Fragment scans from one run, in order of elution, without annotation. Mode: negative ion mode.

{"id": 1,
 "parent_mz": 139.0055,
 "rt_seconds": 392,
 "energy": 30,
 "peak_mz": [74.679,96.959,119.582,139.005],
 "intensity": [4,100,4,36]}

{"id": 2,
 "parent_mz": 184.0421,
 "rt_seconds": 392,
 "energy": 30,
 "peak_mz": [73.963,76.968,94.979,166.032,184.042],
 "intensity": [2,7,2,11,100]}

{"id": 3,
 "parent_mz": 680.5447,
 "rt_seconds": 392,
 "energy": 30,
 "peak_mz": [80.096,95.854,204.202,429.872,462.989,554.651],
 "intensity": [86,81,93,98,94,100]}

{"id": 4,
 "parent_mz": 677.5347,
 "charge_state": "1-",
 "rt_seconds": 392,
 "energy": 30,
 "peak_mz": [99.137,101.695,554.103],
 "intensity": [100,91,93]}

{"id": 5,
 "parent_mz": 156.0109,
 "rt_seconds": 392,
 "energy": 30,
 "peak_mz": [78.972,79.979,92.049,156.011],
 "intensity": [2,4,45,100]}

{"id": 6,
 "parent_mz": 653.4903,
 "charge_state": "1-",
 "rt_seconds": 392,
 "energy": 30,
 "peak_mz": [110.966,198.147,202.904,373.082,505.403],
 "intensity": [81,100,88,84,88]}

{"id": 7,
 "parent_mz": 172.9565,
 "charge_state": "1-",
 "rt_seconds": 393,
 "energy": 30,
 "peak_mz": [76.968,154.946,154.977,172.956],
 "intensity": [2,100,2,20]}

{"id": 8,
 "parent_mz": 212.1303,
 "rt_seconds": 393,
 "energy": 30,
 "peak_mz": [92.049,134.027,136.042,141.000,146.096,148.112,156.011],
 "intensity": [33,6,27,30,49,100,21]}

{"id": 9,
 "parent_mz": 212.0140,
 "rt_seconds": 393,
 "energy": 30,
 "peak_mz": [92.049,134.026,136.042,141.000,146.096,148.112,156.011],
 "intensity": [33,5,21,34,47,100,21]}

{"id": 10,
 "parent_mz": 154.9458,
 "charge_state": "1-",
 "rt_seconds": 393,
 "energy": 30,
 "peak_mz": [72.991,91.504,105.045,154.946],
 "intensity": [1,1,1,100]}

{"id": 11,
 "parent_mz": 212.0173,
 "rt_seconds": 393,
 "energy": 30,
 "peak_mz": [92.049,134.027,136.042,141.000,146.096,148.112,156.011],
 "intensity": [30,6,21,31,50,100,20]}

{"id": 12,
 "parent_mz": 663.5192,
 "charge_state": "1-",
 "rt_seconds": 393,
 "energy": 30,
 "peak_mz": [73.500,86.361,110.188,139.635,339.318,341.302],
 "intensity": [95,87,82,100,86,90]}

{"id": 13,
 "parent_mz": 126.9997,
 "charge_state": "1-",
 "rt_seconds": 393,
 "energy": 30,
 "peak_mz": [112.496],
 "intensity": [100]}

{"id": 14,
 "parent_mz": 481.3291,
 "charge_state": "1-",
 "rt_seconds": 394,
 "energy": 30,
 "peak_mz": [120.921,123.079,163.189,248.305,249.298,391.235],
 "intensity": [53,52,56,64,55,100]}

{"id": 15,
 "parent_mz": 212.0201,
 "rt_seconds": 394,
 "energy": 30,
 "peak_mz": [92.049,136.042,141.000,146.096,148.112,156.011],
 "intensity": [31,25,38,49,100,22]}

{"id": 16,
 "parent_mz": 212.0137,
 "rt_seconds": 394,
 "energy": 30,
 "peak_mz": [92.049,134.027,136.042,141.000,146.096,148.112,156.011,212.015],
 "intensity": [31,5,22,30,46,100,25,6]}

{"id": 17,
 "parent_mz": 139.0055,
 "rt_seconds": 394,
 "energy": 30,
 "peak_mz": [96.958,107.907,139.005],
 "intensity": [100,4,30]}

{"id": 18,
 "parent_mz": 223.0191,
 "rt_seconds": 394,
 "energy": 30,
 "peak_mz": [105.876,141.015,201.097],
 "intensity": [5,100,4]}

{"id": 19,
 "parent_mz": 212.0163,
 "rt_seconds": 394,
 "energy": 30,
 "peak_mz": [92.049,136.042,141.000,146.096,148.112,156.011],
 "intensity": [30,23,32,42,100,20]}

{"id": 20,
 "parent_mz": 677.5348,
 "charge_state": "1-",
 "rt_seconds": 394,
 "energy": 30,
 "peak_mz": [70.019,78.534,81.699,128.566,129.465,151.416,152.506,200.448,297.172,340.538,631.775],
 "intensity": [64,60,73,65,82,61,69,100,66,76,80]}

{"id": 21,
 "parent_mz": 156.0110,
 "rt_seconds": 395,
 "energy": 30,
 "peak_mz": [78.972,79.980,92.049,101.961,156.011],
 "intensity": [2,2,45,1,100]}

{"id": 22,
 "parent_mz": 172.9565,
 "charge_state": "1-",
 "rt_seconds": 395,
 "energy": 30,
 "peak_mz": [76.968,154.916,154.946,172.956],
 "intensity": [2,1,100,20]}

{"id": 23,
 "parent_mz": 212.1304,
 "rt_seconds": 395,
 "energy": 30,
 "peak_mz": [92.049,134.026,136.042,141.000,146.096,148.112,156.011,212.134],
 "intensity": [27,6,25,35,46,100,22,7]}

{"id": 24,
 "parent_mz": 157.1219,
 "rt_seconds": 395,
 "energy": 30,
 "peak_mz": [75.007,92.048,93.052,96.975,98.938,113.925,157.122],
 "intensity": [11,3,5,5,21,74,100]}

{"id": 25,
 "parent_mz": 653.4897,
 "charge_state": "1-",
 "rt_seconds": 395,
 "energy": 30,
 "peak_mz": [73.091,103.048,298.903,530.727],
 "intensity": [77,86,89,100]}

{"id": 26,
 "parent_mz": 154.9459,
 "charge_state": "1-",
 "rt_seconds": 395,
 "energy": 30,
 "peak_mz": [72.992,94.978,143.833,154.946],
 "intensity": [5,1,1,100]}

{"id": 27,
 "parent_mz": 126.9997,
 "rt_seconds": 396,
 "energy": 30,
 "peak_mz": [95.545],
 "intensity": [100]}

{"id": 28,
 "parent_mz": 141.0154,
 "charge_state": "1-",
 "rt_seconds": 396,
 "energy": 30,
 "peak_mz": [72.165,74.129,78.949,82.094,82.935,108.340,134.271],
 "intensity": [100,87,98,92,96,96,99]}

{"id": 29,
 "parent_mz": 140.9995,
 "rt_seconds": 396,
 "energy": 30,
 "peak_mz": [71.430,71.523,73.672,92.014,97.284,97.353,130.059],
 "intensity": [92,92,91,100,96,93,93]}

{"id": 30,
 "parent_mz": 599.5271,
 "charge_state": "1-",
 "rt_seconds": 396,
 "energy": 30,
 "peak_mz": [94.064,161.838,215.051,245.295,257.056,272.124,283.200,303.671,309.731,348.020,367.321,369.776,375.062,378.312,378.825,379.699,449.858,470.791,493.092,496.437,505.598,561.143],
 "intensity": [90,90,89,93,89,88,93,87,91,88,91,87,89,88,93,99,87,100,100,92,87,93]}

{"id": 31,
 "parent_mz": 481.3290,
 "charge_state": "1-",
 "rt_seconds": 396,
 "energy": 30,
 "peak_mz": [73.416,84.517,200.730,200.749,310.952,391.233],
 "intensity": [33,26,33,34,28,100]}

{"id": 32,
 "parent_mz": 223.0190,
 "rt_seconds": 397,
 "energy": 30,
 "peak_mz": [96.865,99.005,141.015],
 "intensity": [3,4,100]}

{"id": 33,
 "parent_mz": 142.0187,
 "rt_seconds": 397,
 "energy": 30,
 "peak_mz": [123.209,137.847],
 "intensity": [98,100]}

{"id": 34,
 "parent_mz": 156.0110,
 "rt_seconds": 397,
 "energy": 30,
 "peak_mz": [78.026,78.972,79.980,92.049,105.864,156.011],
 "intensity": [1,2,2,47,1,100]}

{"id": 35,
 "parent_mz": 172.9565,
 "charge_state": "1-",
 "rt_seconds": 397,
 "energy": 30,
 "peak_mz": [76.968,154.946,154.977,172.956],
 "intensity": [2,100,1,21]}

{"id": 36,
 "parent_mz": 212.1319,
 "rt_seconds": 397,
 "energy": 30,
 "peak_mz": [92.049,134.027,136.042,141.000,146.096,148.112,156.011],
 "intensity": [36,7,25,37,45,100,21]}

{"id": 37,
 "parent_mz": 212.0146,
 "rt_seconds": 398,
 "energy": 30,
 "peak_mz": [92.049,134.027,136.042,141.000,146.096,148.112,156.011,212.012],
 "intensity": [29,5,21,37,51,100,23,8]}

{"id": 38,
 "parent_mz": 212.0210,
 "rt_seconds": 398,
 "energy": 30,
 "peak_mz": [92.049,93.033,136.042,141.000,146.096,148.112,156.011,212.024],
 "intensity": [35,5,26,30,45,100,19,8]}

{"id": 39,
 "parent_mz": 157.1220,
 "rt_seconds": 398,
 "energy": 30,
 "peak_mz": [75.007,89.023,93.052,98.938,113.096,113.925,130.039,157.122],
 "intensity": [13,3,5,14,3,64,3,100]}

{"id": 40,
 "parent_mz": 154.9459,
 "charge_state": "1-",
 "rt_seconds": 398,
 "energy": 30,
 "peak_mz": [72.991,86.920,154.946],
 "intensity": [4,1,100]}

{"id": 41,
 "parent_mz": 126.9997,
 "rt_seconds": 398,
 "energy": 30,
 "peak_mz": [115.590],
 "intensity": [100]}

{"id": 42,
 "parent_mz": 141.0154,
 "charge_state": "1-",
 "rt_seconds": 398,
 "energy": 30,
 "peak_mz": [70.082,74.916,77.096,79.955,85.094,85.116,89.980,94.027,100.088,108.125,117.044,127.897,130.937,136.974],
 "intensity": [68,64,67,100,72,83,67,77,71,77,70,91,79,68]}

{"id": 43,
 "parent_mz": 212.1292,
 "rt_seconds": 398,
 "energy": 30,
 "peak_mz": [92.049,134.027,136.042,141.000,146.096,148.112,156.011],
 "intensity": [35,6,22,31,54,100,23]}

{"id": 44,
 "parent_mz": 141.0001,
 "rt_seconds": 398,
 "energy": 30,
 "peak_mz": [98.095,99.006,118.328],
 "intensity": [100,95,92]}

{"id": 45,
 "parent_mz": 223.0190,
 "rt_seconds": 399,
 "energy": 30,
 "peak_mz": [114.973,122.883,141.015,202.937],
 "intensity": [4,3,100,5]}

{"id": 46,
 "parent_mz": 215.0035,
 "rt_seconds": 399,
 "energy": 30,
 "peak_mz": [72.916,92.049,93.052,138.037,142.996,143.999,147.099,149.115,154.946,172.957,196.994],
 "intensity": [1,2,3,2,3,3,10,29,100,16,13]}

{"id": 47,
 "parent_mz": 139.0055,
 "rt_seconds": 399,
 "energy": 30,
 "peak_mz": [94.014,96.959,103.826,139.005],
 "intensity": [5,100,5,39]}

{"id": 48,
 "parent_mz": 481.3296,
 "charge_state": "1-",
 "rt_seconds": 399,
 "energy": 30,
 "peak_mz": [80.202,83.766,88.731,114.450,283.629,391.231,398.499,467.642],
 "intensity": [62,70,51,65,61,100,58,58]}

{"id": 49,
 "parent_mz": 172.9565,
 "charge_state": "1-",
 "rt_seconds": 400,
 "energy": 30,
 "peak_mz": [76.968,154.946,172.956],
 "intensity": [2,100,20]}

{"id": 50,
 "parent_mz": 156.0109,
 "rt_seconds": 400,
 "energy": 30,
 "peak_mz": [78.972,79.980,92.049,156.011],
 "intensity": [2,1,45,100]}

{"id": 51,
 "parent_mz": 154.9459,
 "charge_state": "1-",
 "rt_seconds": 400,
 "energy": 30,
 "peak_mz": [72.991,78.046,141.968,154.946],
 "intensity": [7,1,1,100]}

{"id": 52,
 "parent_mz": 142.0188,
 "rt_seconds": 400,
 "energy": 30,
 "peak_mz": [76.057,95.060,134.164],
 "intensity": [88,92,100]}

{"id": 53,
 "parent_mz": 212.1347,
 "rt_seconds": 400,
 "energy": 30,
 "peak_mz": [92.049,134.027,136.042,141.000,146.096,148.112,156.011],
 "intensity": [30,6,24,35,46,100,24]}

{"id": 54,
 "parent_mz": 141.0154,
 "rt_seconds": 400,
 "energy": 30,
 "peak_mz": [100.749,109.697,120.647],
 "intensity": [97,99,100]}

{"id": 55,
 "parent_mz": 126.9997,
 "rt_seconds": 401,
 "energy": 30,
 "peak_mz": [120.545],
 "intensity": [100]}

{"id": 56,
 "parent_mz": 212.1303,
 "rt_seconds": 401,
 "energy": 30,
 "peak_mz": [92.049,134.026,136.042,141.000,146.096,148.112,156.011],
 "intensity": [34,6,22,35,52,100,23]}

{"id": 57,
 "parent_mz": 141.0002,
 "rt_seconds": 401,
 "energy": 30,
 "peak_mz": [83.732,97.340,136.397],
 "intensity": [100,96,94]}

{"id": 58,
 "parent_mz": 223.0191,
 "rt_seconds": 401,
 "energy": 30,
 "peak_mz": [116.971,141.015,141.051,192.830,202.918,202.936],
 "intensity": [4,100,4,4,5,5]}

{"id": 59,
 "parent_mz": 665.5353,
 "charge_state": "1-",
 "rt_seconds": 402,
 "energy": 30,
 "peak_mz": [142.898,158.846,255.944,265.197,278.839,438.322,577.852],
 "intensity": [83,90,79,100,89,82,90]}

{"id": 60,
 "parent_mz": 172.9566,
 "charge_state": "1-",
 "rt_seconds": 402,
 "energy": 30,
 "peak_mz": [76.968,154.946,154.976,172.956],
 "intensity": [2,100,1,20]}

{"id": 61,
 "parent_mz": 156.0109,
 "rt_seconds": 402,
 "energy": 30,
 "peak_mz": [78.972,79.980,92.049,115.106,130.965,156.011],
 "intensity": [2,4,46,1,1,100]}

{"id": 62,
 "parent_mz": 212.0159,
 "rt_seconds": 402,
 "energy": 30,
 "peak_mz": [92.049,134.027,136.042,141.000,146.096,148.112,156.011],
 "intensity": [32,6,21,29,43,100,19]}

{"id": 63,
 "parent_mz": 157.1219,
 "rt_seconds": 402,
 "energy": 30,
 "peak_mz": [75.007,93.053,96.975,98.938,111.081,113.096,113.925,127.977,129.101,157.122],
 "intensity": [9,9,2,18,3,4,65,2,2,100]}

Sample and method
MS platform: Thermo Q Exactive Plus Orbitrap
Run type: pooled QC
Method: CSH, negative mode
This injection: material: Jejunum
Data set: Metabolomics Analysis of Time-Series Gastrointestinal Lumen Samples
